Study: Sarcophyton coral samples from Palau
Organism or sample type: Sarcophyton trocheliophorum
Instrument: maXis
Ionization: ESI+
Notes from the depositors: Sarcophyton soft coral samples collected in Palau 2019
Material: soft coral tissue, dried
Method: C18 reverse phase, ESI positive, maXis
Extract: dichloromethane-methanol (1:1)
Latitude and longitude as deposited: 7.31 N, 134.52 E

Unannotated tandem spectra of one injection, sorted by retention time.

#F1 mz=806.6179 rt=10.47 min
strong (>30%): 806.6159
weak (<5%): 135.0875 496.3102 803.6174 804.6126

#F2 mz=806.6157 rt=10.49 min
strong (>30%): 806.6157
weak (<5%): 496.3232 803.6142

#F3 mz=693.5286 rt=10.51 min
strong (>30%): 693.5303
weak (<5%): 324.2905 353.2230 369.2103 371.2031 381.3330 411.2656 434.2771 436.2798 447.2716 633.5386 651.4733 652.5027 690.5277 690.6218 691.3167 691.4592 691.5257

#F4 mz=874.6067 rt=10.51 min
strong (>30%): 806.6174 807.6207
medium (5-30%): 808.6238
weak (<5%): 809.6246 828.5964 829.5951 871.6168 871.7468 872.6345

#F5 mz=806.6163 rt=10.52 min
strong (>30%): 806.6166
weak (<5%): 803.6217 804.5507

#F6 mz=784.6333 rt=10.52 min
strong (>30%): 276.2554 586.5561
medium (5-30%): 259.2282 264.2542 277.2561 294.2672 328.3121 329.3105 366.3277 406.3614 424.3749 425.3781 587.5589 588.5668 589.5779 604.5679 605.5701 766.6143 767.6251 781.7058
weak (<5%): 97.0658 105.0373 111.0118 135.0900 149.1066 216.9031 226.9376 337.1581 394.3633 574.5535 606.5704 713.5438 717.5554 781.5382 781.6169 782.7159

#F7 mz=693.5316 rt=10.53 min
strong (>30%): 693.5294
medium (5-30%): 411.2655
weak (<5%): 121.0316 293.1542 317.2372 359.2126 420.2591 690.5363 691.4690 691.5231 691.5584

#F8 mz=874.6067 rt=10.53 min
strong (>30%): 806.6158 807.6215
medium (5-30%): 808.6232 828.5994 871.6639 872.6234
weak (<5%): 158.9377 173.0758 224.1797 323.1005 535.4214 654.5620 737.5898 809.6234 815.5504 829.6039

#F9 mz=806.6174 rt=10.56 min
strong (>30%): 806.6179
medium (5-30%): 226.9330
weak (<5%): 90.9411 158.9398 341.1974 399.1727 641.5139 737.6522 749.6428 803.5719 803.6609 804.5619 804.6184

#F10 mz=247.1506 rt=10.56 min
strong (>30%): 124.0578
medium (5-30%): 117.9297 134.9508 135.9441 148.0601 165.0874 189.1002

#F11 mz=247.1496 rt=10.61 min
strong (>30%): 124.0579
medium (5-30%): 83.0255 107.0262 125.0591 133.9437 135.9403 148.0584 228.2110

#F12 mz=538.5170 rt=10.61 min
strong (>30%): 264.2536
medium (5-30%): 252.2507 265.2568 282.2633 283.2670 536.6113
weak (<5%): 82.9098 95.0537 121.0720 137.1051 252.8605 256.2462 266.2601 284.2759 297.0094 299.2951 324.2859 336.7974 379.7738 408.7810 499.2725 521.5074 535.3112 536.5259

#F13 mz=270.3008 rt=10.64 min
strong (>30%): 186.1987 270.3013
medium (5-30%): 226.2305
weak (<5%): 70.0321 83.0472 95.0521 102.0937 184.1830 187.2057 227.2359

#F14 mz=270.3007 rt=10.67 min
strong (>30%): 186.2008 270.3003
medium (5-30%): 102.0954 187.2033 226.2360
weak (<5%): 204.0339 230.1182

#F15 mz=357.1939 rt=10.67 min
strong (>30%): 355.1756 357.1949
medium (5-30%): 90.9430 103.9556 355.2757

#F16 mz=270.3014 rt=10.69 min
strong (>30%): 186.1985 270.3010
medium (5-30%): 226.2359
weak (<5%): 85.0680 100.0789 102.0965 113.0235 114.0979 159.0925 170.1642 204.0414

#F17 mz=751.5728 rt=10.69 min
strong (>30%): 751.5727
weak (<5%): 90.9425 149.1007 226.9319 243.0454 325.0045 385.2238 397.3732 412.2753 469.3075 470.3125 516.3788 597.4379 619.5048 637.4778 683.5192 685.5454 700.3192 748.5795 749.5695

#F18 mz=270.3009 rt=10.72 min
strong (>30%): 186.1996 270.3003
medium (5-30%): 102.0952 184.1836 226.2365
weak (<5%): 69.0321 100.0874 114.1008 148.0602 187.2043 189.0917 227.2427 268.2465

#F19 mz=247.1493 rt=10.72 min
strong (>30%): 124.0580
medium (5-30%): 65.9945 135.9425 148.0614
weak (<5%): 147.0653

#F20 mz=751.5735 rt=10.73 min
strong (>30%): 751.5737
medium (5-30%): 158.9378 597.4426 685.5505 749.5715
weak (<5%): 162.1124 216.9034 226.9351 271.1985 367.2056 375.2406 376.1690 404.3511 581.4272 585.4459 620.5287 680.5925 685.5173 730.5490 749.6607

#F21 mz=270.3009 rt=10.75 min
strong (>30%): 270.3004
medium (5-30%): 186.1994 226.2356
weak (<5%): 102.0964 124.0552 187.2039 228.2418 230.1193 268.2495

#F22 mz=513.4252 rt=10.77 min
strong (>30%): 513.4250
medium (5-30%): 256.2466 283.2505
weak (<5%): 257.2490 284.2503 356.3759 357.3829 511.2447

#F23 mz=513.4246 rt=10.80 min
strong (>30%): 256.2481 283.2496 513.4252
medium (5-30%): 228.2117 257.2516 356.3817 511.2825
weak (<5%): 102.0583 191.0431 273.2794 274.2578 284.2541 311.2700 357.4011 358.3826

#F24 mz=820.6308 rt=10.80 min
strong (>30%): 820.6310
weak (<5%): 147.0886 264.1053 325.0652 333.2632 503.3431 753.5496 754.5591 817.5591 817.6003 818.6119 818.6492

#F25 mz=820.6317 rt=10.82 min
strong (>30%): 820.6331
weak (<5%): 224.1839 496.3195 753.5640 754.5585 817.6094 817.7321 818.6172

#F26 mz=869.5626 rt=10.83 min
strong (>30%): 591.2599 869.5621
medium (5-30%): 592.2631 593.2750
weak (<5%): 286.9790 514.3920 531.2372 533.2495 534.2532 590.2375 594.2717 769.6322 770.6086 865.7282 866.6273 866.7320 867.6276 867.7197 867.7570

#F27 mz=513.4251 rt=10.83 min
strong (>30%): 513.4259
medium (5-30%): 256.2491 257.2525 283.2492 356.3853
weak (<5%): 95.0528 102.0600 167.0477 228.2147 251.0799 254.2333 274.2553 284.2499 311.2801

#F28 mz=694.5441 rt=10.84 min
strong (>30%): 438.2952 694.5410
medium (5-30%): 374.2926 375.2977 439.3034 440.2963 630.5484 691.5137 692.5312
weak (<5%): 85.0697 110.0722 147.0928 181.0294 255.1188 377.2999 441.2964 562.5032 647.4506

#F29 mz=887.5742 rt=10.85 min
strong (>30%): 591.2600 592.2625 609.2700
medium (5-30%): 531.2378 532.2394 549.2468 559.2332 593.2668 608.2632 610.2731 869.5621 870.5662 887.5739
weak (<5%): 548.2398 550.2513 560.2364 590.2529 611.2784

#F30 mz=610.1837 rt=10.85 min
strong (>30%): 239.0777 284.9959 299.0493 355.0601 356.0601
medium (5-30%): 147.0398 149.0185 167.0308 221.0661 222.0640 240.0809 266.9860 281.0376 285.9980 286.9934 300.0509 301.0462 344.9670 357.0590 373.0727 400.9778 401.9762 415.0297 416.0300 418.9913
weak (<5%): 73.0112 91.0233 241.0753 326.9557 352.2528 354.2697 402.9781 417.0274 419.9878 420.9877 489.0570

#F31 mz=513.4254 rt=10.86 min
strong (>30%): 256.2479 283.2488 513.4258
medium (5-30%): 257.2524 274.2574 284.2503 356.3785
weak (<5%): 140.1300 228.2182 357.3869 511.2149

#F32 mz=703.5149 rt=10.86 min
strong (>30%): 703.5140
medium (5-30%): 591.3863 592.3906
weak (<5%): 95.0511 137.1064 140.0412 147.0904 286.1300 297.0621 304.1431 322.1570 359.0114 367.1231 369.1938 434.2800 462.2779 479.2609 491.3446 495.2553 551.3283 565.4548 577.5134 593.3917 607.3911 645.5032 663.4614 700.5196 700.5720 700.6560 701.4113 701.5222 701.5657 701.6413

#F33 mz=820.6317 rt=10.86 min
strong (>30%): 820.6335
medium (5-30%): 586.5142 818.6499
weak (<5%): 215.1661 226.9323 390.3257 518.4026 562.5226 587.5246 685.4468 685.5392 759.5507 817.5925 817.6899 818.7505

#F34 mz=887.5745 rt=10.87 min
strong (>30%): 591.2585 592.2623 609.2700
medium (5-30%): 531.2376 549.2480 550.2521 559.2309 593.2654 608.2631 610.2734 869.5595 870.5683 887.5750
weak (<5%): 532.2372 548.2374 560.2377 590.2549 611.2756 820.6356 871.5685

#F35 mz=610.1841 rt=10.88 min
strong (>30%): 239.0761 284.9962 299.0478 355.0606 356.0594
medium (5-30%): 73.0087 147.0422 149.0182 167.0325 221.0663 240.0793 266.9869 281.0392 285.9954 286.9952 300.0474 301.0493 310.2962 344.9684 357.0577 373.0698 400.9761 401.9803 415.0299 418.9864 419.9915 608.6713
weak (<5%): 200.9341 222.0661 282.0412 326.9536 345.9690 355.1742 417.0287 420.9825 608.4978

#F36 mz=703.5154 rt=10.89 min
strong (>30%): 703.5127
medium (5-30%): 226.9331 591.3865 592.3920
weak (<5%): 163.0892 362.9156 439.2071 446.3253 479.2572 480.2575 495.2607 551.3312 607.3826 645.5093 663.4580 700.5264 700.6202 700.6594 701.5188 701.5623 701.8079

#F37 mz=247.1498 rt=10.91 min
strong (>30%): 124.0573
medium (5-30%): 107.0283 135.9437 145.9367 148.0599 165.0894 212.8633

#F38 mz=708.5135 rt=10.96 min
strong (>30%): 495.2610 551.3261 552.3304 607.3901 608.3920 663.4541 664.4605
medium (5-30%): 439.1979 496.2644 553.3362 609.3989 665.4617
weak (<5%): 90.9422 226.9332 440.1917 497.2676 639.4907 705.5381 706.5502 708.5131

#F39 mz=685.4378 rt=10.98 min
strong (>30%): 685.4378
weak (<5%): 683.5994

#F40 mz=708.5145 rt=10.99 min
strong (>30%): 495.2625 551.3273 552.3318 607.3907 608.3936 663.4547 664.4583
medium (5-30%): 439.1957 496.2666 553.3344 609.3990 665.4625 708.5172
weak (<5%): 440.2001 497.2728
